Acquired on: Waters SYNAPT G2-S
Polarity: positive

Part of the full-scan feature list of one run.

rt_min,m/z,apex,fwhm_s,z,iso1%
10.69,362.083,2.7e3,13,-,-
10.69,364.095,2.5e3,17,-,-
10.69,360.123,1.9e3,17,-,-
10.69,234.917,1.4e3,24,-,-
10.69,380.874,1.4e3,20,-,-
10.69,203.139,1.4e3,17,-,-
10.75,365.105,3.0e4,21,1,14
10.75,217.104,3.4e3,45,-,-
10.75,274.910,3.0e3,24,-,-
10.83,145.050,1.4e3,25,-,-
10.89,306.154,5.0e4,25,-,-
10.89,357.212,1.0e4,24,1,22
10.89,369.212,6.2e3,20,1,24
10.89,189.124,4.1e3,17,-,-
10.89,129.102,2.1e3,25,-,-
10.97,350.180,1.5e4,12,1,19
10.97,110.071,1.0e4,98,-,-
10.97,164.920,7.4e3,15,-,-
10.97,156.077,6.7e3,93,-,-
10.97,687.197,2.9e3,28,1,56
10.97,612.180,2.0e3,266,-,-
10.97,180.894,1.9e3,15,-,-
10.97,721.504,1.4e3,20,-,-
11.02,304.161,4.9e3,12,-,-
11.02,762.216,3.0e3,279,1,35
11.02,260.171,2.7e3,20,-,-
11.02,206.152,2.3e3,113,-,-
11.08,261.144,1.8e5,15,1,12
11.08,310.175,3.2e3,37,1,20
11.16,348.070,4.0e4,17,1,12
11.16,136.062,1.4e4,17,-,-
11.22,124.087,1.4e3,90,-,-
11.22,160.901,1.3e3,53,-,-
11.30,478.106,5.7e3,17,-,-
11.30,380.130,1.7e3,17,-,-
11.36,401.214,4.8e3,20,-,-
11.36,198.089,3.9e3,15,-,-
11.36,100.112,3.2e3,12,-,-
11.36,586.174,1.6e3,28,-,-
11.44,297.144,2.5e3,210,-,-
11.55,715.180,1.3e3,12,-,-
11.69,156.102,2.0e3,17,-,-
11.83,687.200,3.3e3,158,-,-
11.91,427.094,1.9e4,12,1,19
11.91,298.052,1.6e4,12,1,11
11.91,465.050,4.2e3,12,-,-
11.91,449.075,3.9e3,12,-,-
11.91,138.951,1.8e3,57,-,-
11.91,352.062,1.2e3,12,-,-
11.97,664.169,2.2e4,17,1,27
12.11,312.166,1.3e3,37,-,-
12.38,268.263,1.6e3,223,-,-
12.38,836.247,1.4e3,68,-,-
12.44,355.071,5.8e3,25,1,24
12.44,673.093,2.3e3,12,-,-
12.44,527.156,1.5e3,15,-,-
12.44,543.129,1.3e3,15,-,-
12.50,613.157,5.8e4,12,1,26
12.50,484.114,6.6e3,15,-,-
12.50,651.112,6.0e3,12,-,-
12.50,635.138,5.1e3,12,-,-
12.85,210.089,1.8e3,20,-,-
12.91,184.074,1.4e5,17,1,5
12.91,262.050,1.4e4,17,1,8
12.91,125.000,6.8e3,17,-,-
12.91,286.086,6.3e3,17,-,-
12.91,222.029,3.0e3,12,-,-
12.91,206.056,1.7e3,12,-,-
13.85,240.232,3.7e3,296,-,-
13.99,205.035,4.4e3,238,-,-
14.32,203.150,1.7e4,28,1,9
14.32,198.972,2.1e3,214,-,-
14.38,156.962,7.5e3,231,-,-
14.38,264.039,1.7e3,146,-,-
14.46,180.998,3.0e3,234,-,-
14.46,138.952,2.6e3,194,-,-
14.52,140.967,2.0e3,238,-,-
14.52,155.978,1.3e3,170,-,-
14.60,150.113,2.1e3,295,-,-
14.66,246.181,2.8e4,33,1,14
14.66,266.160,1.9e3,28,-,-
14.66,100.076,1.3e3,37,-,-
14.85,605.308,2.3e3,20,-,-
14.85,161.024,1.9e3,165,-,-
14.93,297.022,5.4e3,193,-,-
14.93,162.988,2.5e3,218,1,20
14.93,374.999,2.0e3,170,1,29
14.93,399.034,1.8e3,146,-,-
14.99,383.061,1.7e3,125,-,-
15.07,263.037,9.4e3,186,-,-
15.07,170.978,3.4e3,234,1,14
15.07,417.044,3.3e3,146,1,26
15.07,359.025,2.9e3,165,1,23
15.07,239.001,2.7e3,165,-,-
15.07,177.003,2.4e3,238,-,-
15.07,245.027,1.4e3,146,-,-
15.13,281.048,1.8e4,218,1,21
15.13,357.249,1.9e3,40,-,-
15.13,166.107,1.6e3,174,-,-
15.21,401.071,2.8e3,174,-,-
